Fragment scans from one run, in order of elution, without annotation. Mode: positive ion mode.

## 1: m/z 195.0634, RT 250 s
m/z | 70.0212 | 83.0189 | 98.0218 | 109.0032 | 110.0356 | 123.0089 | 138.0345 | 139.0380 | 154.0435 | 195.0637
norm. int. | 25 | 60 | 41 | 37 | 244 | 184 | 999 | 66 | 43 | 254

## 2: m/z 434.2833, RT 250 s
m/z | 119.0382 | 120.0467 | 250.1958 | 268.2109 | 370.2639 | 371.2667 | 388.2755 | 389.2787 | 416.2695 | 434.2833
norm. int. | 162 | 152 | 42 | 53 | 463 | 165 | 999 | 270 | 77 | 169

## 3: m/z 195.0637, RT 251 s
m/z | 70.0213 | 83.0197 | 98.0226 | 109.0031 | 110.0353 | 123.0094 | 138.0348 | 139.0371 | 154.0452 | 195.0636
norm. int. | 32 | 75 | 32 | 43 | 277 | 184 | 999 | 66 | 44 | 220

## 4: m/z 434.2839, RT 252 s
m/z | 110.0355 | 119.0397 | 120.0464 | 370.2655 | 371.2692 | 388.2757 | 389.2799 | 390.2836 | 416.2712 | 434.2823
norm. int. | 58 | 105 | 130 | 432 | 165 | 999 | 289 | 50 | 50 | 116

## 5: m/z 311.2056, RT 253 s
m/z | 81.0280 | 95.0467 | 98.9374 | 105.0318 | 109.0666 | 110.0340 | 121.0670 | 151.0811 | 175.1226 | 311.2051
norm. int. | 102 | 109 | 110 | 258 | 126 | 182 | 118 | 100 | 103 | 999

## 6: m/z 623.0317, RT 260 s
m/z | 331.9414 | 393.9613 | 413.9695 | 415.9664 | 455.9811 | 475.9893 | 477.9839 | 540.0034 | 558.0141 | 623.0324
norm. int. | 150 | 282 | 176 | 131 | 222 | 287 | 388 | 999 | 360 | 769

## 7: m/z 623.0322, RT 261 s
m/z | 331.9410 | 393.9622 | 413.9687 | 415.9650 | 455.9810 | 475.9893 | 477.9845 | 540.0037 | 558.0147 | 623.0320
norm. int. | 168 | 284 | 165 | 154 | 232 | 249 | 391 | 999 | 336 | 782

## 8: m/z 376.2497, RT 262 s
m/z | 125.0375 | 208.1218 | 209.1059 | 218.1075 | 275.1597 | 292.1869 | 293.1716 | 302.1721 | 303.1751 | 376.2496
norm. int. | 36 | 56 | 214 | 94 | 137 | 303 | 176 | 369 | 52 | 999

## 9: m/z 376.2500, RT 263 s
m/z | 125.0377 | 208.1218 | 209.1063 | 218.1072 | 275.1591 | 292.1865 | 293.1720 | 302.1720 | 303.1756 | 376.2497
norm. int. | 48 | 74 | 268 | 117 | 155 | 346 | 192 | 402 | 63 | 999

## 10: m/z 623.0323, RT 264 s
m/z | 331.9405 | 393.9611 | 413.9689 | 415.9647 | 455.9809 | 475.9890 | 477.9852 | 540.0031 | 558.0143 | 623.0313
norm. int. | 130 | 202 | 183 | 124 | 201 | 247 | 403 | 999 | 334 | 829

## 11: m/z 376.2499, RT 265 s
m/z | 125.0373 | 208.1221 | 209.1064 | 218.1071 | 275.1593 | 292.1870 | 293.1712 | 302.1719 | 303.1756 | 376.2499
norm. int. | 43 | 62 | 218 | 111 | 150 | 342 | 180 | 383 | 68 | 999

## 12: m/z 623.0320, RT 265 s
m/z | 331.9406 | 393.9618 | 413.9690 | 415.9651 | 455.9820 | 475.9883 | 477.9841 | 540.0034 | 558.0147 | 623.0317
norm. int. | 142 | 270 | 134 | 151 | 222 | 236 | 401 | 999 | 363 | 924

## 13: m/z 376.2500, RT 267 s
m/z | 125.0359 | 209.1057 | 218.1051 | 219.0920 | 251.0616 | 275.1614 | 292.1867 | 293.1741 | 302.1732 | 376.2491
norm. int. | 97 | 354 | 208 | 96 | 164 | 209 | 484 | 215 | 513 | 999

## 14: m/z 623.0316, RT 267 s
m/z | 331.9420 | 393.9613 | 413.9694 | 415.9642 | 455.9814 | 475.9889 | 477.9839 | 540.0029 | 558.0139 | 623.0311
norm. int. | 119 | 210 | 169 | 134 | 195 | 222 | 368 | 999 | 343 | 896

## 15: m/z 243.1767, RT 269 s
m/z | 83.0456 | 95.0468 | 98.0232 | 98.9377 | 105.0353 | 109.0660 | 116.9506 | 120.0464 | 134.9652 | 154.0444
norm. int. | 53 | 111 | 57 | 999 | 53 | 113 | 406 | 164 | 209 | 83

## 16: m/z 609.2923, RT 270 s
m/z | 107.0491 | 119.0512 | 120.0553 | 135.0485 | 136.0524 | 138.0352 | 195.0635 | 196.0662 | 415.2020 | 437.1867
norm. int. | 55 | 586 | 60 | 277 | 37 | 49 | 999 | 107 | 26 | 71

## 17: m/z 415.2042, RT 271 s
m/z | 91.0144 | 107.0485 | 117.0345 | 119.0513 | 120.0540 | 133.0324 | 135.0479 | 136.0521 | 155.0532 | 315.1699
norm. int. | 51 | 110 | 18 | 999 | 89 | 35 | 129 | 23 | 38 | 43

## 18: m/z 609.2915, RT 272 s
m/z | 107.0489 | 119.0511 | 120.0535 | 135.0489 | 136.0506 | 138.0360 | 195.0635 | 196.0654 | 369.1852 | 437.1835
norm. int. | 45 | 494 | 49 | 233 | 48 | 78 | 999 | 102 | 63 | 44

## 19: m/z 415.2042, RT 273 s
m/z | 91.0141 | 107.0491 | 119.0514 | 120.0551 | 133.0317 | 135.0489 | 155.0537 | 210.1991 | 297.1598 | 315.1667
norm. int. | 46 | 173 | 999 | 92 | 42 | 137 | 58 | 44 | 27 | 49

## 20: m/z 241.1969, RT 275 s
m/z | 81.0286 | 93.0309 | 95.0479 | 98.9372 | 107.0495 | 116.9513 | 121.0685 | 134.9633 | 135.0854 | 149.1028
norm. int. | 85 | 68 | 76 | 999 | 81 | 435 | 76 | 209 | 79 | 74

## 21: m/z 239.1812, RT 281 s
m/z | 81.0279 | 83.0440 | 91.0135 | 95.0474 | 98.9377 | 105.0341 | 109.0644 | 116.9506 | 123.0829 | 134.9655
norm. int. | 90 | 70 | 81 | 185 | 999 | 85 | 120 | 368 | 71 | 156

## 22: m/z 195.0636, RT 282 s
m/z | 70.0204 | 83.0193 | 109.0030 | 110.0354 | 123.0093 | 138.0348 | 139.0374 | 151.0939 | 154.0437 | 195.0633
norm. int. | 37 | 95 | 73 | 267 | 202 | 999 | 47 | 27 | 30 | 227

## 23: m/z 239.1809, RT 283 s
m/z | 81.0279 | 91.0150 | 95.0474 | 98.9374 | 116.9519 | 119.0497 | 123.0842 | 134.9650 | 147.0876 | 152.9776
norm. int. | 61 | 56 | 90 | 999 | 564 | 58 | 46 | 189 | 47 | 101

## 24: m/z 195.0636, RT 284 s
m/z | 83.0190 | 98.0210 | 109.0033 | 110.0354 | 123.0089 | 138.0347 | 139.0380 | 151.0933 | 154.0433 | 195.0630
norm. int. | 60 | 44 | 42 | 266 | 149 | 999 | 65 | 32 | 35 | 221

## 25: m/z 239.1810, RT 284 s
m/z | 95.0461 | 98.9375 | 109.0645 | 116.9515 | 134.9642 | 139.9701
norm. int. | 42 | 999 | 29 | 405 | 178 | 44

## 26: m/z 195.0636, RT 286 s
m/z | 70.0211 | 83.0199 | 98.0218 | 109.0040 | 110.0352 | 123.0092 | 138.0346 | 139.0373 | 154.0449 | 195.0633
norm. int. | 28 | 73 | 47 | 45 | 304 | 179 | 999 | 40 | 31 | 252

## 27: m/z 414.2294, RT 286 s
m/z | 119.0510 | 133.0320 | 252.9457 | 311.1777 | 329.1648 | 329.1855 | 371.1534 | 396.2180 | 397.2193 | 414.2283
norm. int. | 89 | 67 | 52 | 69 | 67 | 97 | 85 | 512 | 83 | 999

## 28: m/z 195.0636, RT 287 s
m/z | 83.0196 | 98.0225 | 109.0029 | 110.0353 | 123.0089 | 132.9270 | 138.0349 | 139.0381 | 154.0444 | 195.0638
norm. int. | 84 | 28 | 44 | 266 | 178 | 29 | 999 | 61 | 53 | 257

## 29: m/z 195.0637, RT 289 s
m/z | 69.0015 | 83.0196 | 98.0213 | 109.0038 | 110.0353 | 123.0093 | 138.0348 | 139.0381 | 150.9397 | 195.0632
norm. int. | 25 | 78 | 34 | 31 | 294 | 154 | 999 | 50 | 24 | 226

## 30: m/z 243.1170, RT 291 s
m/z | 98.0231 | 98.9371 | 103.0149 | 116.9510 | 120.0474 | 134.9647 | 139.9717 | 152.9767 | 154.0454 | 243.1162
norm. int. | 71 | 999 | 77 | 483 | 230 | 380 | 55 | 153 | 101 | 51

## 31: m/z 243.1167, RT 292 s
m/z | 98.0214 | 98.9374 | 116.9510 | 120.0474 | 134.9635 | 139.9699 | 152.9769 | 154.0439 | 172.0864 | 243.1200
norm. int. | 48 | 999 | 503 | 118 | 151 | 65 | 81 | 141 | 69 | 73

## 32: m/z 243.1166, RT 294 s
m/z | 70.0207 | 98.0212 | 98.9373 | 103.0169 | 116.9512 | 120.0454 | 124.0531 | 134.9638 | 152.9770 | 154.0445
norm. int. | 82 | 82 | 999 | 55 | 455 | 193 | 40 | 208 | 70 | 142

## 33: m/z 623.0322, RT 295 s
m/z | 331.9410 | 393.9614 | 413.9695 | 415.9650 | 455.9815 | 475.9888 | 477.9843 | 540.0035 | 558.0148 | 623.0305
norm. int. | 160 | 275 | 192 | 160 | 221 | 274 | 421 | 999 | 359 | 836

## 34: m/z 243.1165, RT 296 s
m/z | 98.0198 | 98.9372 | 116.9517 | 120.0472 | 124.0554 | 134.9646 | 152.9798 | 154.0434 | 157.9823 | 243.1184
norm. int. | 68 | 999 | 411 | 249 | 66 | 150 | 114 | 137 | 43 | 52

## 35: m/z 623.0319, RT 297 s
m/z | 331.9405 | 393.9620 | 413.9688 | 415.9642 | 455.9821 | 475.9893 | 477.9849 | 540.0037 | 558.0139 | 623.0313
norm. int. | 150 | 310 | 173 | 166 | 225 | 277 | 432 | 999 | 350 | 841

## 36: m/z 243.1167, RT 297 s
m/z | 98.0251 | 98.9372 | 102.9301 | 116.9520 | 120.0457 | 124.0521 | 134.9653 | 152.9772 | 154.0442 | 172.0855
norm. int. | 53 | 999 | 64 | 416 | 97 | 52 | 170 | 130 | 166 | 90

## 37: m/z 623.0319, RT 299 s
m/z | 331.9420 | 393.9622 | 413.9684 | 415.9651 | 455.9821 | 475.9890 | 477.9843 | 540.0039 | 558.0142 | 623.0317
norm. int. | 171 | 268 | 174 | 150 | 214 | 285 | 405 | 999 | 356 | 804

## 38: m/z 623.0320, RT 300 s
m/z | 331.9407 | 393.9621 | 413.9694 | 415.9661 | 455.9834 | 475.9890 | 477.9835 | 540.0035 | 558.0145 | 623.0311
norm. int. | 155 | 282 | 156 | 158 | 198 | 247 | 374 | 999 | 356 | 744

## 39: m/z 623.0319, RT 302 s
m/z | 331.9415 | 393.9626 | 413.9701 | 415.9660 | 455.9818 | 475.9886 | 477.9852 | 540.0035 | 558.0147 | 623.0319
norm. int. | 128 | 273 | 159 | 142 | 189 | 228 | 375 | 999 | 318 | 803

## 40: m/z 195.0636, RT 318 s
m/z | 70.0231 | 83.0197 | 109.0046 | 110.0352 | 111.0198 | 123.0088 | 138.0346 | 139.0368 | 154.0448 | 195.0643
norm. int. | 27 | 77 | 40 | 313 | 29 | 187 | 999 | 62 | 47 | 283

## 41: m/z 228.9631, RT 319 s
m/z | 64.9317 | 88.0357 | 102.0525 | 116.0690 | 125.0373 | 149.0484 | 181.0712 | 227.1193
norm. int. | 610 | 241 | 403 | 238 | 303 | 307 | 999 | 245

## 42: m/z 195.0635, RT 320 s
m/z | 83.0195 | 98.0216 | 109.0024 | 110.0350 | 123.0080 | 124.0778 | 138.0347 | 139.0388 | 154.0441 | 195.0639
norm. int. | 85 | 41 | 40 | 243 | 161 | 39 | 999 | 53 | 45 | 215

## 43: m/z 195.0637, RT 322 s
m/z | 83.0198 | 109.0041 | 110.0356 | 123.0090 | 138.0348 | 139.0372 | 150.9383 | 153.0371 | 154.0421 | 195.0632
norm. int. | 47 | 32 | 223 | 154 | 999 | 36 | 17 | 21 | 27 | 228

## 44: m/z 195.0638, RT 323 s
m/z | 70.0210 | 83.0198 | 98.0229 | 109.0034 | 110.0354 | 123.0089 | 138.0347 | 139.0366 | 154.0452 | 195.0632
norm. int. | 43 | 82 | 71 | 40 | 238 | 189 | 999 | 60 | 42 | 258

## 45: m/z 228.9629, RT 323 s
m/z | 64.9324 | 88.0354 | 102.0536 | 124.0512 | 181.0749
norm. int. | 999 | 224 | 349 | 211 | 676

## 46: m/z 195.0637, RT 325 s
m/z | 70.0217 | 83.0196 | 109.0035 | 110.0355 | 123.0095 | 132.9262 | 138.0346 | 139.0376 | 154.0426 | 195.0638
norm. int. | 33 | 87 | 52 | 282 | 190 | 24 | 999 | 80 | 41 | 226

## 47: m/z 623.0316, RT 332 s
m/z | 331.9405 | 393.9630 | 413.9684 | 415.9641 | 455.9825 | 475.9883 | 477.9841 | 540.0029 | 558.0139 | 623.0308
norm. int. | 125 | 226 | 149 | 138 | 177 | 226 | 360 | 999 | 324 | 810

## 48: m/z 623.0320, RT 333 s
m/z | 331.9410 | 393.9614 | 413.9691 | 415.9643 | 455.9818 | 475.9884 | 477.9847 | 540.0033 | 558.0145 | 623.0317
norm. int. | 180 | 254 | 194 | 155 | 191 | 294 | 353 | 999 | 326 | 819

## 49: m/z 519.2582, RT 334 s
m/z | 128.9215 | 214.9435 | 222.9448 | 228.9644 | 307.0848 | 363.1637 | 517.3679 | 519.2565
norm. int. | 15 | 13 | 12 | 19 | 13 | 17 | 104 | 999

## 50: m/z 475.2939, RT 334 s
m/z | 104.9539 | 172.9539 | 186.9702 | 251.0283 | 252.0328 | 307.0946 | 308.1016 | 363.1609 | 364.1646 | 473.3372
norm. int. | 93 | 40 | 63 | 999 | 158 | 697 | 218 | 643 | 256 | 190

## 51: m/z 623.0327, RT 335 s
m/z | 331.9413 | 393.9614 | 413.9698 | 415.9654 | 455.9828 | 475.9881 | 477.9843 | 540.0037 | 558.0146 | 623.0315
norm. int. | 187 | 271 | 183 | 158 | 256 | 239 | 399 | 999 | 328 | 879

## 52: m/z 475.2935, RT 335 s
m/z | 104.9552 | 228.9641 | 251.0280 | 252.0331 | 307.0949 | 308.0966 | 363.1617 | 364.1645 | 419.2247 | 473.3445
norm. int. | 42 | 65 | 847 | 139 | 999 | 163 | 661 | 159 | 45 | 63

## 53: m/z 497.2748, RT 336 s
m/z | 104.9556 | 172.9516 | 186.9700 | 254.9607 | 264.9328 | 268.9783 | 385.1483 | 441.2103 | 442.2180 | 497.2760
norm. int. | 112 | 74 | 160 | 57 | 45 | 55 | 48 | 335 | 72 | 999

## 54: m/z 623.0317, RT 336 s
m/z | 331.9426 | 393.9616 | 413.9677 | 415.9656 | 455.9810 | 475.9889 | 477.9852 | 540.0034 | 558.0143 | 623.0314
norm. int. | 127 | 248 | 162 | 153 | 206 | 203 | 346 | 999 | 325 | 756

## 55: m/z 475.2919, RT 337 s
m/z | 251.0283 | 252.0323 | 269.0410 | 307.0956 | 308.0982 | 325.1079 | 363.1612 | 364.1641 | 365.1739 | 419.2277
norm. int. | 999 | 150 | 25 | 870 | 176 | 25 | 657 | 159 | 27 | 54

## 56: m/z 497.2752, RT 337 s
m/z | 104.9556 | 128.9183 | 172.9544 | 186.9705 | 385.1371 | 441.2093 | 442.2164 | 443.2148 | 459.2153 | 497.2757
norm. int. | 99 | 22 | 17 | 84 | 28 | 313 | 71 | 24 | 20 | 999

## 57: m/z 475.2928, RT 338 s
m/z | 251.0283 | 252.0312 | 269.0388 | 307.0949 | 308.0999 | 325.1079 | 363.1613 | 364.1635 | 365.1653 | 419.2265
norm. int. | 999 | 119 | 23 | 697 | 143 | 28 | 560 | 129 | 26 | 23

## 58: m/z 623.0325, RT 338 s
m/z | 331.9422 | 393.9636 | 413.9691 | 415.9664 | 455.9821 | 475.9891 | 477.9832 | 540.0027 | 558.0135 | 623.0319
norm. int. | 147 | 264 | 153 | 135 | 209 | 203 | 333 | 999 | 342 | 852

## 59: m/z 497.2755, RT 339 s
m/z | 104.9559 | 172.9521 | 176.0373 | 186.9707 | 264.9352 | 268.9791 | 385.1418 | 441.2097 | 442.2117 | 497.2751
norm. int. | 135 | 24 | 23 | 106 | 26 | 46 | 30 | 368 | 90 | 999

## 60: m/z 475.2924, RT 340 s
m/z | 104.9548 | 186.9709 | 251.0283 | 252.0320 | 269.0402 | 307.0956 | 308.1005 | 363.1611 | 364.1650 | 365.1673
norm. int. | 42 | 42 | 999 | 155 | 33 | 920 | 136 | 620 | 184 | 29

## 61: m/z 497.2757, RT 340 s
m/z | 104.9550 | 172.9526 | 186.9688 | 319.1220 | 441.2094 | 442.2158 | 497.2749
norm. int. | 173 | 64 | 229 | 61 | 369 | 42 | 999

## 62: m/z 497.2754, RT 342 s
m/z | 104.9559 | 172.9528 | 176.0384 | 182.9238 | 186.9705 | 268.9801 | 441.2145 | 442.2131 | 497.2755
norm. int. | 190 | 39 | 41 | 50 | 171 | 44 | 220 | 126 | 999

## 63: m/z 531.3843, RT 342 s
m/z | 128.9207 | 214.9433 | 228.9636 | 251.0297 | 307.0944 | 363.1638 | 419.2307 | 531.3845
norm. int. | 33 | 45 | 134 | 59 | 176 | 230 | 56 | 999

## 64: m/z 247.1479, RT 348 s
m/z | 83.0190 | 107.0230 | 120.0464 | 124.0540 | 148.0563 | 154.0403 | 165.0859 | 172.0845 | 189.0876
norm. int. | 100 | 97 | 212 | 999 | 254 | 54 | 171 | 76 | 46

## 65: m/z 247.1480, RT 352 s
m/z | 80.9044 | 103.0168 | 107.0247 | 120.0477 | 124.0547 | 130.9675 | 148.0566 | 148.9810 | 165.0872
norm. int. | 51 | 99 | 96 | 165 | 999 | 52 | 206 | 72 | 110

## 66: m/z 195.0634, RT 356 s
m/z | 83.0189 | 98.0218 | 109.0029 | 110.0348 | 123.0092 | 124.0792 | 138.0349 | 139.0381 | 154.0422 | 195.0633
norm. int. | 75 | 45 | 51 | 337 | 158 | 23 | 999 | 50 | 44 | 261

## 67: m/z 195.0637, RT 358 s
m/z | 83.0201 | 98.0211 | 109.0035 | 110.0347 | 111.0194 | 123.0085 | 138.0345 | 139.0372 | 154.0463 | 195.0628
norm. int. | 57 | 28 | 61 | 213 | 38 | 168 | 999 | 79 | 43 | 283

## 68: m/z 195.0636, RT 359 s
m/z | 83.0192 | 97.0028 | 109.0026 | 110.0352 | 111.0198 | 123.0090 | 138.0345 | 139.0391 | 154.0441 | 195.0630
norm. int. | 96 | 29 | 30 | 284 | 53 | 132 | 999 | 30 | 57 | 307

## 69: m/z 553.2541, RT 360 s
m/z | 104.9573 | 128.9222 | 186.9692 | 228.9625 | 419.1738 | 469.3079 | 550.6220 | 551.6231 | 553.2538
norm. int. | 48 | 50 | 64 | 165 | 61 | 64 | 78 | 64 | 999

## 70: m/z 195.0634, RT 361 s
m/z | 68.9997 | 83.0195 | 98.0228 | 109.0047 | 110.0363 | 123.0094 | 138.0348 | 139.0393 | 154.0474 | 195.0638
norm. int. | 29 | 55 | 48 | 57 | 238 | 212 | 999 | 93 | 29 | 273

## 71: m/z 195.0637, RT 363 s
m/z | 83.0195 | 98.0207 | 109.0027 | 110.0350 | 123.0097 | 138.0345 | 139.0379 | 151.0699 | 154.0444 | 195.0634
norm. int. | 62 | 26 | 75 | 304 | 126 | 999 | 44 | 28 | 32 | 191

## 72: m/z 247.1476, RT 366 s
m/z | 107.0223 | 120.0460 | 124.0533 | 125.0591 | 148.0569 | 154.0456 | 165.0852 | 166.9825
norm. int. | 57 | 54 | 999 | 44 | 181 | 135 | 72 | 40

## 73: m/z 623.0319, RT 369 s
m/z | 331.9403 | 393.9617 | 413.9699 | 415.9643 | 455.9813 | 475.9878 | 477.9843 | 540.0031 | 558.0143 | 623.0331
norm. int. | 116 | 240 | 154 | 130 | 191 | 191 | 460 | 999 | 366 | 938

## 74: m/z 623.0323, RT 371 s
m/z | 331.9417 | 393.9611 | 413.9691 | 415.9648 | 455.9828 | 475.9883 | 477.9836 | 540.0036 | 558.0135 | 623.0309
norm. int. | 107 | 241 | 124 | 177 | 207 | 246 | 381 | 999 | 331 | 917

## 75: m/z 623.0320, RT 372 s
m/z | 331.9424 | 393.9627 | 413.9693 | 415.9663 | 455.9811 | 475.9874 | 477.9852 | 540.0034 | 558.0154 | 623.0314
norm. int. | 149 | 258 | 129 | 146 | 231 | 240 | 384 | 999 | 283 | 911

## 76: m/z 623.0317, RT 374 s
m/z | 331.9439 | 393.9627 | 413.9681 | 415.9650 | 455.9826 | 475.9877 | 477.9841 | 540.0034 | 558.0139 | 623.0304
norm. int. | 147 | 229 | 140 | 106 | 213 | 230 | 382 | 999 | 366 | 844

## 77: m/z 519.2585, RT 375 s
m/z | 104.9554 | 128.9226 | 186.9707 | 188.9446 | 228.9621 | 516.3386 | 516.3896 | 516.8493 | 517.4634 | 519.2573
norm. int. | 68 | 32 | 38 | 32 | 63 | 137 | 53 | 43 | 40 | 999

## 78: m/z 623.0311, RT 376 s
m/z | 351.9485 | 393.9626 | 413.9674 | 415.9645 | 455.9820 | 475.9874 | 477.9843 | 540.0033 | 558.0135 | 623.0323
norm. int. | 115 | 223 | 156 | 134 | 193 | 228 | 401 | 999 | 349 | 884

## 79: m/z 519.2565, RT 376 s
m/z | 104.9559 | 106.9300 | 162.8787 | 186.9706 | 188.9407 | 228.9615 | 516.3384 | 516.8441 | 517.3470 | 519.2589
norm. int. | 37 | 24 | 35 | 40 | 26 | 49 | 122 | 61 | 27 | 999

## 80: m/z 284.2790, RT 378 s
m/z | 93.0313 | 102.0540 | 284.2783
norm. int. | 44 | 106 | 999

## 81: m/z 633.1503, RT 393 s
m/z | 184.8642 | 227.0165 | 284.8007 | 301.0391 | 329.2296 | 330.2376 | 356.0567 | 357.0445 | 633.1470
norm. int. | 125 | 46 | 36 | 41 | 445 | 64 | 34 | 55 | 999

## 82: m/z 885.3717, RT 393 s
m/z | 119.0513 | 649.2129 | 650.2144 | 689.2432 | 690.2480 | 767.2916 | 768.2966 | 807.3222 | 808.3292 | 885.3722
norm. int. | 803 | 363 | 160 | 320 | 154 | 622 | 296 | 413 | 277 | 999

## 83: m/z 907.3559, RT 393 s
m/z | 515.1969 | 907.3557
norm. int. | 10 | 999

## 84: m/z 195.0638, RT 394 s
m/z | 83.0187 | 110.0349 | 123.0081 | 138.0347 | 154.0424 | 195.0632
norm. int. | 123 | 474 | 283 | 999 | 44 | 272

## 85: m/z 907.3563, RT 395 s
m/z | 515.1940 | 907.3564
norm. int. | 14 | 999

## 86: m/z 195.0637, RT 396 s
m/z | 109.0065 | 110.0360 | 123.0091 | 137.0414 | 138.0349 | 139.0368 | 195.0636
norm. int. | 34 | 256 | 184 | 36 | 999 | 50 | 254

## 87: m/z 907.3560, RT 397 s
m/z | 515.1932 | 907.3557
norm. int. | 15 | 999

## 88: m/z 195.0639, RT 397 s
m/z | 69.0011 | 70.0209 | 83.0197 | 108.0186 | 109.0024 | 110.0359 | 123.0090 | 138.0347 | 139.0381 | 195.0629
norm. int. | 25 | 34 | 61 | 27 | 28 | 226 | 113 | 999 | 77 | 266

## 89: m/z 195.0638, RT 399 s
m/z | 70.0221 | 83.0194 | 108.0189 | 109.0050 | 110.0353 | 123.0093 | 124.0806 | 138.0341 | 139.0361 | 195.0638
norm. int. | 40 | 114 | 51 | 45 | 240 | 173 | 34 | 999 | 54 | 192

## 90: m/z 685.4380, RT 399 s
m/z | 104.9566 | 184.8647 | 185.8645 | 228.9613 | 284.7980 | 346.7760 | 413.2603 | 519.2598 | 520.2605 | 685.4380
norm. int. | 29 | 34 | 11 | 26 | 11 | 12 | 11 | 115 | 42 | 999

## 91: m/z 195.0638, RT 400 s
m/z | 83.0190 | 98.0214 | 109.0034 | 110.0345 | 123.0088 | 138.0351 | 139.0383 | 169.1032 | 195.0638
norm. int. | 119 | 35 | 47 | 237 | 148 | 999 | 34 | 24 | 167

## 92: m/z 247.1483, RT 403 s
m/z | 80.9090 | 83.0206 | 103.0181 | 107.0248 | 124.0534 | 125.0573 | 148.0571 | 154.0453 | 165.0852 | 184.8614
norm. int. | 65 | 37 | 32 | 107 | 999 | 58 | 309 | 78 | 75 | 66

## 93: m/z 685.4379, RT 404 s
m/z | 120.9331 | 132.9524 | 184.8666 | 214.9475 | 226.8588 | 284.8010 | 519.2578 | 520.2627 | 683.4425 | 685.4374
norm. int. | 8 | 7 | 14 | 7 | 9 | 7 | 96 | 30 | 7 | 999

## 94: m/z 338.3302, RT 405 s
m/z | 83.0447 | 90.9355 | 95.0460 | 97.0270 | 97.0632 | 104.9549 | 107.0476 | 111.0444 | 135.0845 | 149.1033
norm. int. | 209 | 138 | 163 | 216 | 213 | 999 | 149 | 171 | 345 | 149

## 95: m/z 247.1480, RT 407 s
m/z | 83.0194 | 107.0242 | 124.0535 | 148.0577 | 154.0441 | 165.0858 | 184.8643
norm. int. | 28 | 56 | 999 | 187 | 25 | 107 | 78

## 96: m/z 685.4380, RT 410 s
m/z | 104.9538 | 176.0412 | 184.8642 | 186.9749 | 284.7999 | 421.1263 | 422.1357 | 519.2581 | 520.2582 | 685.4369
norm. int. | 8 | 8 | 26 | 8 | 8 | 15 | 7 | 76 | 16 | 999

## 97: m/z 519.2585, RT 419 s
m/z | 104.9554 | 176.0365 | 184.8644 | 185.8659 | 186.9703 | 228.9634 | 262.8508 | 444.3707 | 517.3723 | 519.2576
norm. int. | 64 | 16 | 105 | 23 | 43 | 24 | 14 | 17 | 21 | 999

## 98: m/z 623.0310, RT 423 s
m/z | 184.8632 | 393.9644 | 413.9666 | 415.9623 | 455.9807 | 475.9916 | 477.9825 | 540.0030 | 558.0146 | 623.0317
norm. int. | 176 | 245 | 164 | 145 | 263 | 270 | 413 | 999 | 360 | 804

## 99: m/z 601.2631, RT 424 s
m/z | 104.9553 | 184.8636 | 186.9713 | 226.8571 | 228.9630 | 254.9686 | 266.8802 | 519.2571 | 520.2604 | 521.2637
norm. int. | 78 | 193 | 66 | 49 | 31 | 30 | 30 | 999 | 367 | 42

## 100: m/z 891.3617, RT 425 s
m/z | 184.8645 | 228.9626 | 254.9703 | 415.1317 | 416.1437 | 499.1937 | 891.3613
norm. int. | 19 | 21 | 16 | 55 | 12 | 23 | 999

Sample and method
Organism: Paenibacillus
Mass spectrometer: impact HD
Preparation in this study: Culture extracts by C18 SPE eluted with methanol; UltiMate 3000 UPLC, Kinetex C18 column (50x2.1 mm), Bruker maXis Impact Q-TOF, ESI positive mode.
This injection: time: 96 h; treatment: no additive; material: bacterial culture extract; medium: BHI
Title: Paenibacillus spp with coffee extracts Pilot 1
